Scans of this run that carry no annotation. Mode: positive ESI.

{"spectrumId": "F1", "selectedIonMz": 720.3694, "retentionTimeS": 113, "peak_list": [[428.208,100],[720.369,82],[605.302,46],[577.307,31],[253.113,25],[331.152,25],[429.211,21],[606.308,18],[235.101,16],[450.229,16],[244.112,16],[110.040,15],[468.242,13],[623.315,13],[129.072,11],[226.101,10],[267.101,10],[229.136,10]]}

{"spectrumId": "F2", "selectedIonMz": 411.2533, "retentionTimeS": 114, "peak_list": [[213.103,100],[116.039,21],[70.026,14],[214.107,13],[171.125,12],[72.042,5]]}

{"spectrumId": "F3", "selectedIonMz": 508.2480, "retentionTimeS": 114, "peak_list": [[110.039,100],[227.095,54],[508.247,47],[391.201,33],[419.197,19],[209.084,10],[86.061,8],[392.203,8],[111.043,8],[228.098,8],[156.050,7],[420.199,6],[437.206,5],[136.050,4],[181.084,4]]}

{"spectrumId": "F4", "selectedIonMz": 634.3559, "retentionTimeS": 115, "peak_list": [[244.112,100],[391.225,19],[147.049,15],[292.152,15],[341.170,14],[245.114,14],[129.073,14],[634.355,13],[392.156,12],[256.149,11],[244.148,11],[343.186,9],[328.153,8],[571.320,8],[245.079,7],[392.229,7],[181.074,6],[227.084,6]]}

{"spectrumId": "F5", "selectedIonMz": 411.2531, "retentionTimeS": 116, "peak_list": [[213.104,100],[116.040,22],[70.026,13],[214.107,13],[171.125,12],[72.042,5]]}

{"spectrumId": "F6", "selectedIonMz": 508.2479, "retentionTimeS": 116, "peak_list": [[110.039,100],[227.095,53],[508.247,45],[391.201,31],[419.197,21],[209.083,12],[392.203,8],[86.061,8],[228.098,7],[437.205,6],[111.042,6],[156.051,6],[420.199,5],[166.036,4],[181.084,4]]}

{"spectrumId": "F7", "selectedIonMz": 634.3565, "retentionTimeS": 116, "peak_list": [[244.112,100],[391.225,21],[341.171,16],[129.073,15],[147.050,15],[245.115,14],[292.152,13],[634.354,12],[256.149,12],[244.148,11],[571.323,9],[343.187,9],[392.155,9],[328.155,8],[227.086,6],[245.079,5],[181.075,5],[392.229,5]]}

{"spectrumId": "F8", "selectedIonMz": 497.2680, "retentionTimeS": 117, "peak_list": [[230.095,100],[155.056,50],[127.058,30],[213.067,18],[435.217,17],[231.097,15],[244.112,12],[70.026,11],[197.107,9],[322.124,8],[129.074,8],[133.032,7],[86.061,6],[156.056,6],[147.051,5],[110.040,5],[250.137,4]]}

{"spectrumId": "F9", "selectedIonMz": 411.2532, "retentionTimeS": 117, "peak_list": [[213.104,100],[116.040,22],[70.026,15],[214.107,14],[171.125,13],[72.042,5]]}

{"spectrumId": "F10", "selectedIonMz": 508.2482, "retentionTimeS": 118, "peak_list": [[110.039,100],[227.095,52],[508.248,43],[391.201,30],[419.197,18],[209.083,11],[86.061,8],[392.204,8],[228.098,7],[111.043,6],[420.200,6],[156.051,5],[437.208,5],[166.037,4],[181.085,4]]}

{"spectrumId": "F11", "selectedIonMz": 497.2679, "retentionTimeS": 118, "peak_list": [[230.095,100],[155.056,49],[127.057,29],[435.216,16],[213.068,16],[231.097,15],[70.026,14],[244.111,11],[133.032,9],[156.057,7],[322.127,6],[86.061,5],[147.049,5],[110.040,5],[129.074,4],[197.106,4],[240.153,4]]}

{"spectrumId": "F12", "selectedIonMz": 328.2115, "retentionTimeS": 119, "peak_list": [[86.061,100],[116.039,91],[185.143,87],[72.042,28],[70.026,25],[110.039,16],[136.048,15],[120.051,15],[229.136,15],[141.075,12],[84.044,11],[129.074,9],[187.121,6],[87.064,5],[186.146,5],[130.022,4]]}

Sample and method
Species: Staphylococcus sp.
Mass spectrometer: impact HD
Medium: TSB
Extract: SPE HLB, 100% MeOH elution
Setting: human skin isolate
Material: culture extract of skin isolate
Title: Human Skin Microbiome Isolates
Tags: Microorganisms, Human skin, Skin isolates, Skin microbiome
